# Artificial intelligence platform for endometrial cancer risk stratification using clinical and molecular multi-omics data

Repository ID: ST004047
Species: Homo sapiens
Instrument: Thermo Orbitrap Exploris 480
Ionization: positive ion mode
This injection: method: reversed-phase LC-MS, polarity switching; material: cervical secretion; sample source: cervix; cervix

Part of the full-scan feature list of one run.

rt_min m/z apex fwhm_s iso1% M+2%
10.65 820.524 5.4e5 6 - -
10.65 343.262 4.4e5 8 - -
10.66 790.574 3.1e6 8 57 -
10.66 804.551 2.2e6 9 - -
10.66 133.135 1.3e6 17 - -
10.66 623.503 8.0e5 7 - -
10.66 266.244 5.0e5 15 - -
10.66 228.269 3.7e5 11 - -
10.67 840.622 2.0e6 10 64 -
10.67 130.159 2.0e6 31 - -
10.67 144.175 1.8e6 28 - -
10.67 132.145 1.5e6 51 - -
10.68 132.133 3.2e6 8 - -
10.68 103.125 2.5e6 19 - -
10.68 848.614 8.0e5 8 - -
10.69 91.095 7.5e5 21 - -
10.69 818.604 6.3e5 10 - -
10.69 103.135 6.1e5 5 - -
10.70 157.170 2.6e6 75 - -
10.70 101.107 2.2e6 20 - -
10.70 766.575 1.8e6 7 47 -
10.70 742.538 1.5e6 5 50 -
10.70 115.123 1.4e6 13 - -
10.70 87.092 1.2e6 13 - -
10.70 800.591 1.1e6 3 - -
10.70 601.518 1.1e6 5 - -
10.70 92.053 5.5e5 11 - -
10.70 87.093 4.4e5 6 - -
10.70 606.554 3.7e5 3 - -
10.71 716.522 6.0e5 5 - -
10.73 101.120 4.1e6 16 - -
10.73 117.139 3.3e6 16 - -
10.73 277.285 2.0e6 11 - -
10.73 98.097 1.6e6 24 - -
10.73 119.120 1.6e6 14 - -
10.73 275.270 1.5e6 9 - -
10.73 289.285 1.2e6 9 - -
10.73 134.145 8.7e5 19 - -
10.73 134.142 8.0e5 22 - -
10.73 134.100 6.5e5 13 - -
